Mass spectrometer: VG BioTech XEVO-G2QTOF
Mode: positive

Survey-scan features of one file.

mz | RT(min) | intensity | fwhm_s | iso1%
331.120 | 3.38 | 2.7e2 | 2 | -
608.153 | 3.38 | 5.3e2 | 1 | -
811.219 | 3.38 | 4.3e2 | 1 | -
158.002 | 3.38 | 2.8e2 | 1 | -
757.222 | 3.38 | 4.6e2 | 1 | -
393.136 | 3.38 | 2.7e2 | 2 | -
811.204 | 3.39 | 4.3e2 | 1 | -
409.107 | 3.39 | 4.2e2 | 3 | -
827.176 | 3.39 | 2.7e2 | 1 | -
1258.349 | 3.39 | 4.9e2 | 1 | -
426.087 | 3.39 | 3.4e2 | 1 | -
186.959 | 3.39 | 3.5e2 | 2 | -
664.100 | 3.39 | 2.6e2 | 1 | -
1258.379 | 3.39 | 2.7e2 | 1 | -
1259.350 | 3.40 | 2.9e2 | 1 | -
182.985 | 3.40 | 3.5e2 | 2 | -
539.202 | 3.40 | 4.8e2 | 1 | -
308.113 | 3.40 | 3.2e2 | 1 | 26
409.115 | 3.40 | 2.6e2 | 1 | -
1258.365 | 3.41 | 6.6e2 | 1 | -
194.068 | 3.41 | 3.7e2 | 0 | -
182.063 | 3.41 | 3.2e2 | 0 | -
130.967 | 3.41 | 4.7e2 | 3 | -
217.110 | 3.41 | 2.9e2 | 1 | -
194.071 | 3.42 | 2.7e2 | 1 | -
194.063 | 3.42 | 2.6e2 | 0 | -
419.695 | 3.42 | 4.8e2 | 2 | 32
773.215 | 3.42 | 2.8e2 | 2 | -
1259.364 | 3.42 | 3.3e2 | 2 | 26
356.120 | 3.42 | 2.8e2 | 0 | -
182.066 | 3.42 | 4.0e2 | 1 | -
158.005 | 3.42 | 2.8e2 | 1 | -
194.068 | 3.43 | 4.1e2 | 1 | -
123.117 | 3.43 | 2.9e2 | 2 | -
186.956 | 3.43 | 6.5e2 | 2 | -
225.152 | 3.43 | 4.3e2 | 2 | -
182.062 | 3.43 | 4.0e2 | 1 | -
355.174 | 3.43 | 2.8e2 | 1 | -
111.020 | 3.43 | 6.2e2 | 3 | -
147.044 | 3.43 | 2.7e2 | 2 | -
179.071 | 3.43 | 3.1e2 | 2 | -
373.135 | 3.44 | 3.0e2 | 1 | -
373.123 | 3.44 | 3.8e2 | 2 | -
225.146 | 3.44 | 2.7e2 | 1 | -
355.180 | 3.44 | 4.2e2 | 1 | -
179.068 | 3.45 | 3.0e2 | 1 | -
182.987 | 3.45 | 3.8e2 | 1 | -
225.151 | 3.45 | 2.6e2 | 1 | -
207.141 | 3.45 | 5.5e2 | 1 | 21
177.056 | 3.45 | 2.8e2 | 1 | -
451.113 | 3.45 | 2.7e2 | 2 | -
649.128 | 3.45 | 2.6e2 | 2 | -
343.120 | 3.45 | 4.3e2 | 1 | -
158.003 | 3.46 | 4.4e2 | 2 | -
664.080 | 3.46 | 3.6e2 | 1 | -
373.133 | 3.46 | 3.4e2 | 1 | -
186.958 | 3.47 | 4.7e2 | 1 | -
226.081 | 3.47 | 2.9e2 | 2 | -
405.157 | 3.47 | 3.6e2 | 1 | -
355.120 | 3.48 | 3.2e2 | 1 | -
441.046 | 3.48 | 3.1e2 | 1 | -
110.020 | 3.48 | 5.7e2 | 2 | -
341.143 | 3.48 | 3.8e2 | 2 | -
440.044 | 3.48 | 2.9e2 | 1 | -
440.036 | 3.49 | 4.6e2 | 1 | -
226.077 | 3.49 | 3.5e2 | 1 | -
401.126 | 3.49 | 4.0e2 | 1 | -
175.041 | 3.49 | 3.6e2 | 1 | -
186.956 | 3.50 | 5.9e2 | 3 | -
219.061 | 3.50 | 3.4e2 | 2 | -
141.958 | 3.50 | 2.9e2 | 1 | -
373.133 | 3.50 | 4.4e2 | 1 | -
449.111 | 3.50 | 4.4e2 | 2 | 45
440.036 | 3.50 | 2.8e2 | 1 | -
224.067 | 3.50 | 3.6e2 | 1 | -
161.078 | 3.51 | 4.1e2 | 2 | -
355.118 | 3.51 | 6.3e2 | 2 | -
177.079 | 3.51 | 3.3e2 | 2 | -
238.076 | 3.51 | 6.4e2 | 1 | -
401.121 | 3.51 | 3.8e2 | 1 | -
373.126 | 3.52 | 3.6e2 | 2 | -
612.156 | 3.52 | 3.6e2 | 1 | -
209.158 | 3.53 | 4.8e2 | 1 | -
1375.348 | 3.53 | 2.7e2 | 1 | -
189.125 | 3.53 | 2.6e2 | 1 | -
1342.331 | 3.54 | 2.9e2 | 3 | -
425.161 | 3.54 | 5.7e2 | 1 | -
215.074 | 3.54 | 3.5e2 | 1 | -
698.634 | 3.54 | 5.6e2 | 1 | -
189.129 | 3.54 | 4.6e2 | 0 | -
161.132 | 3.55 | 4.2e2 | 1 | -
698.643 | 3.55 | 4.1e2 | 2 | -
387.197 | 3.55 | 4.1e2 | 1 | -
399.121 | 3.55 | 6.2e2 | 1 | -
387.205 | 3.55 | 4.3e2 | 1 | 34
191.036 | 3.55 | 3.5e2 | 1 | -
227.163 | 3.55 | 2.8e2 | 2 | -
149.098 | 3.55 | 4.1e2 | 1 | -
1182.310 | 3.55 | 3.4e2 | 2 | -
426.161 | 3.55 | 3.1e2 | 2 | -
